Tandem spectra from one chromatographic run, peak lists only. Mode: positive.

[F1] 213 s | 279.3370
[134.022, 18.70]
[135.066, 14.60]
[145.081, 19.56]
[146.116, 19.04]
[147.084, 24.28]
[162.968, 15.97]
[173.086, 42.77]
[177.155, 32.74]
[180.038, 26.61]
[185.142, 14.05]
[189.178, 12.89]
[190.018, 20.21]
[193.026, 13.85]
[196.087, 26.29]
[198.991, 15.98]
[201.135, 22.22]
[204.912, 31.64]
[206.893, 19.81]
[207.972, 30.37]
[208.897, 19.73]
[209.191, 21.84]
[215.013, 19.56]
[218.072, 19.13]
[218.972, 77.59]
[219.115, 26.83]
[220.008, 45.80]
[239.303, 19.08]
[243.161, 30.71]
[245.140, 25.71]
[249.247, 16.10]
[259.171, 17.02]
[259.998, 45.46]
[261.139, 100.00]
[261.835, 17.22]
[263.115, 20.30]
[265.211, 27.98]

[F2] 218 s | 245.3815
[120.046, 38.92]
[121.136, 11.36]
[133.115, 5.18]
[142.084, 10.27]
[143.896, 4.40]
[161.115, 28.22]
[167.145, 16.42]
[172.928, 5.54]
[181.959, 9.36]
[183.954, 7.44]
[189.024, 8.12]
[193.022, 11.29]
[196.113, 21.79]
[197.007, 12.70]
[197.928, 7.12]
[201.084, 8.35]
[203.865, 5.86]
[209.178, 10.22]
[210.177, 17.92]
[212.084, 6.71]
[213.990, 9.88]
[215.194, 12.01]
[215.975, 6.95]
[216.177, 5.82]
[217.092, 100.00]
[218.053, 7.68]
[225.031, 23.23]
[226.012, 30.69]
[227.182, 4.24]
[227.833, 8.33]
[228.077, 22.29]
[228.927, 18.35]
[229.072, 7.01]
[230.960, 5.16]
[241.834, 8.50]

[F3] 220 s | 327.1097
[129.053, 19.79]
[133.065, 76.56]
[175.116, 18.81]
[177.088, 21.90]
[178.141, 25.88]
[179.091, 23.27]
[227.834, 22.22]
[229.116, 23.13]
[237.022, 19.71]
[239.090, 60.01]
[239.834, 37.52]
[248.990, 19.14]
[254.110, 23.05]
[265.114, 28.47]
[266.039, 20.90]
[267.949, 27.25]
[276.110, 61.33]
[277.241, 21.26]
[279.242, 17.87]
[280.965, 22.00]
[283.082, 46.22]
[290.274, 54.00]
[293.196, 36.69]
[295.276, 19.52]
[296.096, 18.70]
[304.117, 18.32]
[307.049, 62.26]
[307.382, 26.56]
[308.759, 20.36]
[309.064, 100.00]
[310.152, 18.38]
[313.118, 20.69]
[314.115, 19.98]
[315.210, 25.71]

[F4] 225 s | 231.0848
[108.014, 4.97]
[115.009, 4.84]
[181.068, 16.27]
[184.065, 8.04]
[196.005, 7.42]
[201.058, 12.43]
[203.069, 4.52]
[208.774, 3.19]
[210.953, 11.22]
[212.008, 3.16]
[213.067, 100.00]

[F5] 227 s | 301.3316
[254.924, 4.33]
[282.033, 12.22]
[282.277, 3.59]
[283.022, 100.00]
[284.055, 17.48]

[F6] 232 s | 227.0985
[114.143, 3.11]
[166.038, 3.66]
[167.062, 100.00]
[183.065, 9.01]
[197.068, 3.46]
[205.914, 3.91]
[207.016, 12.08]
[208.080, 4.88]
[208.971, 11.00]
[209.875, 3.86]

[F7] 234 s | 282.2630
[109.132, 25.76]
[111.086, 12.08]
[121.070, 16.22]
[124.138, 7.50]
[135.046, 8.69]
[137.045, 13.98]
[144.996, 9.41]
[147.002, 15.86]
[149.043, 20.90]
[151.055, 9.52]
[163.060, 22.83]
[174.027, 5.76]
[176.984, 8.80]
[188.047, 14.15]
[198.058, 15.65]
[205.017, 25.42]
[213.174, 7.35]
[220.036, 14.32]
[220.957, 6.44]
[222.047, 10.16]
[226.119, 6.46]
[235.080, 16.04]
[236.130, 6.84]
[239.031, 5.93]
[245.128, 15.05]
[246.133, 6.86]
[247.205, 100.00]
[248.147, 17.33]
[249.031, 34.74]
[250.024, 11.75]
[255.041, 6.84]
[263.148, 41.97]
[263.771, 10.98]
[264.185, 26.10]
[265.158, 70.12]
[266.198, 12.24]

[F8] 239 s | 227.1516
[151.025, 13.21]
[167.049, 100.00]
[191.022, 4.67]
[207.043, 11.56]
[207.999, 3.70]
[209.030, 9.56]

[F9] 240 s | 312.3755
[110.115, 3.97]
[115.109, 3.61]
[117.110, 5.26]
[142.178, 3.12]
[145.054, 67.97]
[146.029, 5.64]
[149.132, 3.36]
[169.126, 3.33]
[174.981, 6.83]
[177.025, 100.00]
[178.053, 23.03]
[187.975, 83.30]
[188.958, 8.32]
[251.148, 3.18]
[253.020, 7.14]
[266.036, 4.61]
[267.198, 5.42]
[290.742, 3.49]
[293.128, 17.43]
[294.240, 15.09]
[295.063, 18.52]
[295.344, 4.72]
[296.972, 3.99]
[297.897, 7.61]
[310.215, 3.88]

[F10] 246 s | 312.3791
[118.012, 7.90]
[123.120, 11.35]
[135.087, 15.89]
[139.022, 7.04]
[145.023, 83.50]
[146.083, 22.03]
[157.148, 9.99]
[167.030, 10.05]
[174.990, 10.02]
[176.960, 62.21]
[177.949, 15.71]
[180.960, 14.28]
[188.004, 100.00]
[199.065, 10.48]
[206.004, 8.95]
[214.104, 8.20]
[216.053, 7.29]
[227.052, 10.82]
[251.951, 6.84]
[253.115, 9.28]
[263.181, 14.79]
[278.999, 19.93]
[280.964, 9.12]
[283.329, 8.37]
[284.148, 7.84]
[287.835, 7.47]
[289.287, 11.40]
[289.815, 9.80]
[292.929, 39.36]
[293.190, 18.20]
[293.994, 25.24]
[294.354, 12.65]
[295.140, 43.85]
[296.764, 7.73]
[298.897, 8.87]
[299.834, 8.54]

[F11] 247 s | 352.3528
[120.022, 24.30]
[157.016, 23.11]
[176.102, 19.98]
[188.930, 18.55]
[189.218, 18.86]
[208.980, 16.36]
[217.053, 29.49]
[220.104, 26.10]
[268.022, 19.18]
[274.866, 22.95]
[277.945, 20.14]
[283.991, 40.36]
[291.031, 35.96]
[292.991, 23.46]
[298.778, 17.26]
[304.919, 17.60]
[306.195, 26.61]
[307.041, 97.51]
[310.221, 24.78]
[311.962, 22.73]
[314.971, 16.58]
[318.053, 15.42]
[319.012, 18.31]
[323.241, 21.84]
[325.769, 16.59]
[329.378, 16.75]
[332.198, 22.14]
[332.827, 17.69]
[333.048, 28.86]
[334.079, 100.00]
[334.379, 17.92]
[335.135, 78.86]
[335.936, 29.39]
[336.178, 15.59]

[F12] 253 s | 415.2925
[133.022, 89.45]
[170.866, 9.35]
[175.093, 8.66]
[177.043, 100.00]
[208.009, 23.25]
[209.107, 8.94]
[221.018, 25.07]
[238.967, 6.24]
[240.056, 7.44]
[254.147, 8.00]
[257.061, 5.41]
[265.056, 8.72]
[283.131, 10.63]
[283.949, 9.12]
[301.065, 14.15]
[304.116, 8.44]
[309.082, 9.13]
[317.901, 7.79]
[326.811, 6.25]
[327.105, 40.82]
[333.110, 5.75]
[342.897, 6.87]
[353.123, 14.04]
[353.930, 5.26]
[355.087, 5.99]
[371.143, 31.40]
[372.103, 9.86]
[377.149, 5.21]
[379.052, 10.10]
[387.115, 9.39]
[395.868, 18.95]
[396.106, 17.99]
[396.834, 6.40]
[397.076, 19.75]
[397.935, 14.59]
[399.060, 14.36]

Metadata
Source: Fungi
Mass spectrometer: amaZon X
Preparation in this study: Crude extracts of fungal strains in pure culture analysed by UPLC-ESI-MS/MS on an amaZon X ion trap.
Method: UPLC-ESI-MS/MS, amaZon X
Setting: root endosphere isolate
Material: crude extract of pure fungal culture
Dataset: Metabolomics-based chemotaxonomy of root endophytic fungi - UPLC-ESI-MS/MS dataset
